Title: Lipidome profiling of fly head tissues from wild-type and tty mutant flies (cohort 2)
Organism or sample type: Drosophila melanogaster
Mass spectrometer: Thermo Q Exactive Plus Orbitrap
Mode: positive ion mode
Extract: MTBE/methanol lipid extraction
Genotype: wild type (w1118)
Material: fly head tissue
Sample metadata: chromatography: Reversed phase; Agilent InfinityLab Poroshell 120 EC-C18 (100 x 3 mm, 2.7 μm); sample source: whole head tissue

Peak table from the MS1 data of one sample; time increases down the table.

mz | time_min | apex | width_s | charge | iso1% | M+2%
504.846 | 8.84 | 1.5e5 | 7 | - | - | -
327.252 | 8.84 | 1.2e5 | 11 | - | - | -
312.253 | 8.85 | 5.6e5 | 14 | 1 | 24 | -
377.289 | 8.85 | 2.0e5 | 12 | - | - | -
643.282 | 8.85 | 1.9e5 | 7 | - | - | -
540.446 | 8.85 | 1.4e5 | 16 | - | - | -
614.273 | 8.85 | 1.3e5 | 12 | - | - | -
351.250 | 8.86 | 3.5e5 | 14 | - | - | -
530.321 | 8.87 | 1.1e6 | 16 | - | - | -
519.314 | 8.87 | 3.2e5 | 13 | - | - | -
305.247 | 8.87 | 3.1e5 | 15 | - | - | -
616.344 | 8.87 | 2.9e5 | 15 | - | - | -
650.137 | 8.87 | 1.6e5 | 7 | - | - | -
471.250 | 8.87 | 1.6e5 | 12 | - | - | -
413.345 | 8.87 | 1.6e5 | 10 | - | - | -
483.249 | 8.87 | 1.5e5 | 12 | - | - | -
317.208 | 8.88 | 8.0e5 | 11 | - | - | -
400.273 | 8.88 | 4.8e5 | 12 | 1 | 20 | -
684.212 | 8.88 | 3.8e5 | 11 | - | - | -
949.528 | 8.88 | 3.5e5 | 5 | - | - | -
424.362 | 8.88 | 3.5e5 | 11 | - | - | -
504.344 | 8.88 | 3.4e5 | 8 | - | - | -
386.291 | 8.88 | 2.9e5 | 11 | - | - | -
603.314 | 8.88 | 2.7e5 | 10 | - | - | -
973.551 | 8.88 | 2.3e5 | 5 | 1 | 44 | -
988.642 | 8.88 | 1.7e5 | 7 | - | - | -
405.227 | 8.88 | 1.3e5 | 13 | - | - | -
601.471 | 8.88 | 1.3e5 | 9 | - | - | -
339.289 | 8.89 | 6.2e5 | 20 | 1 | 30 | -
493.280 | 8.89 | 2.5e5 | 12 | - | - | -
534.286 | 8.89 | 1.8e5 | 13 | - | - | -
361.234 | 8.89 | 1.6e5 | 7 | - | - | -
434.266 | 8.89 | 7.3e5 | 12 | 1 | 35 | -
678.253 | 8.89 | 6.0e5 | 9 | 1 | 41 | -
490.232 | 8.89 | 5.3e5 | 12 | 1 | 35 | -
925.528 | 8.89 | 3.6e5 | 9 | 1 | 60 | -
559.288 | 8.89 | 2.7e5 | 7 | - | - | -
510.363 | 8.89 | 1.6e5 | 10 | - | - | -
503.265 | 8.89 | 1.6e5 | 4 | - | - | -
394.316 | 8.90 | 1.1e6 | 12 | 1 | 22 | -
435.250 | 8.90 | 9.8e5 | 27 | 1 | 27 | -
683.208 | 8.90 | 8.0e5 | 13 | - | - | -
395.399 | 8.90 | 7.9e5 | 12 | - | - | -
999.567 | 8.90 | 2.7e5 | 8 | 1 | 48 | -
699.182 | 8.90 | 2.3e5 | 9 | - | - | -
482.332 | 8.90 | 2.2e5 | 5 | - | - | -
572.226 | 8.90 | 2.1e5 | 12 | - | - | -
457.349 | 8.90 | 2.0e5 | 10 | - | - | -
950.531 | 8.90 | 1.9e5 | 6 | - | - | -
989.556 | 8.90 | 1.9e5 | 5 | 1 | 65 | -
1011.629 | 8.90 | 1.6e5 | 4 | - | - | -
391.331 | 8.90 | 1.5e5 | 4 | 2 | 56 | -
459.269 | 8.90 | 1.4e5 | 4 | - | - | -
483.752 | 8.90 | 1.2e5 | 5 | - | - | -
329.268 | 8.90 | 1.2e5 | 15 | - | - | -
964.551 | 8.90 | 1.2e5 | 4 | - | - | -
506.273 | 8.90 | 1.2e5 | 15 | - | - | -
582.311 | 8.91 | 1.1e6 | 16 | - | - | -
444.299 | 8.91 | 6.0e5 | 13 | 1 | 30 | -
1035.637 | 8.91 | 4.9e5 | 5 | 1 | 50 | 25
945.592 | 8.91 | 4.4e5 | 5 | 1 | 48 | -
997.549 | 8.91 | 3.1e5 | 9 | 1 | 55 | -
1050.587 | 8.91 | 2.2e5 | 8 | 1 | 66 | -
1013.655 | 8.91 | 1.9e5 | 6 | 1 | 71 | -
647.340 | 8.91 | 1.8e5 | 9 | - | - | -
383.245 | 8.91 | 1.6e5 | 11 | - | - | -
1072.569 | 8.91 | 1.5e5 | 12 | - | - | -
990.655 | 8.91 | 1.4e5 | 14 | - | - | -
441.188 | 8.91 | 1.3e5 | 11 | - | - | -
976.570 | 8.92 | 3.7e5 | 11 | - | - | -
320.315 | 8.92 | 3.6e5 | 10 | - | - | -
534.267 | 8.92 | 3.1e5 | 11 | - | - | -
449.254 | 8.92 | 2.9e5 | 11 | - | - | -
576.377 | 8.92 | 2.4e5 | 10 | - | - | -
496.419 | 8.92 | 2.2e5 | 11 | - | - | -
559.380 | 8.92 | 2.2e5 | 9 | - | - | -
539.381 | 8.92 | 2.1e5 | 8 | - | - | -
380.336 | 8.92 | 2.0e5 | 12 | - | - | -
325.234 | 8.92 | 1.8e5 | 15 | - | - | -
553.397 | 8.92 | 1.8e5 | 10 | - | - | -
947.633 | 8.92 | 1.6e5 | 10 | - | - | -
849.058 | 8.92 | 1.6e5 | 8 | - | - | -
318.211 | 8.92 | 1.5e5 | 8 | - | - | -
586.327 | 8.92 | 1.4e5 | 17 | - | - | -
490.224 | 8.92 | 1.3e5 | 12 | - | - | -
392.352 | 8.92 | 1.3e5 | 18 | - | - | -
488.325 | 8.93 | 6.2e5 | 15 | - | - | -
515.262 | 8.93 | 4.0e5 | 14 | - | - | -
532.351 | 8.93 | 3.9e5 | 16 | - | - | -
482.833 | 8.93 | 1.8e5 | 10 | - | - | -
1017.590 | 8.93 | 1.8e5 | 6 | 1 | 71 | -
546.399 | 8.93 | 1.4e5 | 12 | - | - | -
1061.652 | 8.93 | 1.4e5 | 5 | - | - | -
369.124 | 8.93 | 1.2e5 | 9 | - | - | -
496.240 | 8.94 | 9.8e5 | 13 | 1 | 28 | -
457.231 | 8.94 | 3.0e5 | 22 | - | - | -
529.313 | 8.94 | 2.1e5 | 5 | - | - | -
551.248 | 8.94 | 1.9e5 | 10 | - | - | -
947.509 | 8.94 | 1.6e5 | 9 | - | - | -
578.243 | 8.95 | 2.4e5 | 8 | - | - | -
